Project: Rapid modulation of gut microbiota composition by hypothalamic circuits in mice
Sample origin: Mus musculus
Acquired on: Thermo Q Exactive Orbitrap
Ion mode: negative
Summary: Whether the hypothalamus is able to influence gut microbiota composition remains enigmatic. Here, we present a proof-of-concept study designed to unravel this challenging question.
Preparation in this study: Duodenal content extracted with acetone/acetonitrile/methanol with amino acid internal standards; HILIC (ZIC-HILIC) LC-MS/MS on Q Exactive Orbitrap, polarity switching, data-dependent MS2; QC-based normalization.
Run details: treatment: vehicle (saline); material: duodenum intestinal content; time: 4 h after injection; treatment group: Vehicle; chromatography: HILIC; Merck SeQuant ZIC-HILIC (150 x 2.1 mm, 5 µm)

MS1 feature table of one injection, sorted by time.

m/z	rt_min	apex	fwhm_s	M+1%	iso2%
169.015	30.51	3.3e4	61	-	-
174.014	30.51	2.8e4	55	-	-
368.281	30.57	4.0e4	81	-	-
229.088	30.57	3.7e4	170	-	-
110.987	30.57	3.2e4	119	-	-
92.929	30.62	8.1e5	170	-	-
182.983	30.62	5.5e5	23	-	-
125.930	30.62	3.0e5	145	-	-
228.979	30.62	8.7e4	103	-	-
113.026	30.62	4.6e4	142	-	-
133.997	30.62	3.0e4	71	-	-
145.925	30.62	2.5e4	103	-	-
90.982	30.67	1.6e5	29	-	-
150.002	30.67	4.1e4	81	-	-
210.843	30.67	3.5e4	112	-	-
253.835	30.67	3.4e4	90	-	-
154.929	30.67	2.9e4	106	-	-
353.201	30.67	2.8e4	84	-	-
69.009	30.73	1.0e5	164	-	-
137.001	30.73	5.0e4	99	-	-
228.903	30.73	4.2e4	81	-	-
295.228	30.73	3.3e4	87	-	-
136.030	30.73	2.7e4	119	-	-
140.011	30.78	7.3e4	90	-	-
193.880	30.78	6.8e4	177	-	-
152.031	30.84	4.3e4	222	-	-
742.540	30.84	3.0e4	39	-	-
132.869	30.89	6.9e5	707	-	-
90.980	30.89	1.1e5	23	-	-
90.986	30.89	3.3e4	68	-	-
91.027	30.94	1.6e5	23	-	-
112.897	30.94	3.8e4	74	-	-
181.948	30.94	3.5e4	68	-	-
90.989	30.94	2.7e4	32	-	-
160.016	30.94	2.6e4	35	-	-
156.032	30.94	2.4e4	145	-	-
215.033	31.00	2.7e4	74	-	-
154.920	31.00	2.6e4	45	-	-
201.998	31.00	2.4e4	26	-	-
121.953	31.00	2.4e4	39	-	-
121.945	31.05	9.2e5	16	-	-
66.010	31.05	4.5e5	26	-	-
112.992	31.05	6.7e4	29	-	-
182.973	31.05	5.2e4	126	-	-
92.011	31.05	4.0e4	45	-	-
191.108	31.05	3.0e4	19	-	-
164.012	31.05	2.8e4	36	-	-
116.909	31.10	9.5e4	215	-	-
137.000	31.10	6.2e4	26	-	-
101.026	31.10	3.7e4	122	-	-
214.022	31.10	3.3e4	81	-	-
175.062	31.10	3.2e4	68	-	-
184.985	31.10	2.8e4	35	-	-
91.022	31.10	2.7e4	74	-	-
201.802	31.16	2.9e4	36	-	-
74.940	31.21	2.7e4	132	-	-
424.177	31.21	2.6e4	52	-	-
146.973	31.27	4.6e4	26	-	-
185.896	31.27	2.5e4	39	-	-
173.058	31.37	3.5e4	171	-	-
208.986	31.37	3.1e4	145	-	-
98.908	31.37	3.1e4	36	-	-
135.896	31.37	2.9e4	32	-	-
82.972	31.43	5.7e5	23	-	-
66.010	31.43	4.5e5	48	-	-
90.981	31.43	1.6e5	29	-	-
222.027	31.43	4.0e4	145	-	-
127.005	31.43	3.6e4	39	-	-
211.036	31.43	2.8e4	113	-	-
158.992	31.43	2.7e4	29	-	-
189.078	31.43	2.4e4	97	-	-
142.016	31.48	2.6e4	48	-	-
188.057	31.53	2.9e4	26	-	-
137.000	31.59	5.8e4	16	-	-
146.973	31.59	5.2e4	35	-	-
150.032	31.59	2.9e4	74	-	-
152.011	31.59	2.8e4	45	-	-
175.048	31.59	2.4e4	55	-	-
83.026	31.64	4.9e5	241	-	-
400.279	31.64	2.7e4	39	-	-
109.017	31.64	2.7e4	97	-	-
353.201	31.64	2.7e4	48	-	-
204.042	31.64	2.6e4	29	-	-
91.028	31.70	1.6e5	68	-	-
156.006	31.70	1.2e5	136	-	-
146.961	31.70	4.8e4	52	-	-
229.089	31.70	4.0e4	23	-	-
194.989	31.70	3.8e4	74	-	-
187.027	31.70	2.9e4	116	-	-
253.835	31.70	2.5e4	29	-	-
112.983	31.75	6.1e4	71	-	-
149.989	31.75	4.3e4	61	-	-
213.911	31.75	3.2e4	71	-	-
742.541	31.75	2.7e4	42	-	-
140.011	31.80	5.2e4	35	-	-
157.052	31.80	2.5e4	29	-	-
332.916	31.86	3.0e4	126	-	-
201.803	31.86	2.6e4	32	-	-
184.985	31.96	2.4e4	16	-	-
132.869	32.02	8.8e5	52	-	-
91.002	32.07	6.0e5	45	-	-
144.047	32.07	3.0e4	42	-	-
164.012	32.07	3.0e4	52	-	-
66.010	32.13	4.3e5	23	-	-
90.981	32.13	1.5e5	23	-	-
123.936	32.13	2.6e4	35	-	-
147.031	32.18	7.4e4	302	-	-
213.911	32.18	3.2e4	16	-	-
180.925	32.18	2.9e4	74	-	-
325.239	32.18	2.7e4	23	-	-
224.041	32.18	2.6e4	29	-	-
117.021	32.23	7.1e5	35	-	-
90.994	32.23	5.6e4	32	-	-
203.036	32.23	3.1e4	81	-	-
176.844	32.23	3.1e4	32	-	-
143.036	32.23	2.9e4	45	-	-
267.021	32.23	2.9e4	52	-	-
168.031	32.23	2.7e4	84	-	-
166.834	32.23	2.4e4	32	-	-
182.959	32.29	2.8e4	32	-	-
160.016	32.29	2.7e4	29	-	-
136.030	32.29	2.6e4	13	-	-
298.156	32.29	2.5e4	29	-	-
183.017	32.29	2.5e4	32	-	-
112.992	32.34	6.3e4	39	-	-
164.892	32.34	2.8e4	71	-	-
213.125	32.34	2.7e4	16	-	-
401.291	32.34	2.4e4	19	-	-
117.021	32.39	7.1e5	32	-	-
66.010	32.39	4.1e5	13	-	-
183.057	32.39	5.7e4	42	-	-
91.028	32.45	1.5e5	45	-	-
182.969	32.45	3.7e4	26	-	-
127.005	32.56	3.4e4	58	-	-
137.968	32.61	2.5e4	19	-	-
82.972	32.72	5.1e5	39	-	-
66.010	32.83	4.8e5	26	-	-
91.027	32.83	1.5e5	29	-	-
137.000	32.83	8.8e4	26	-	-
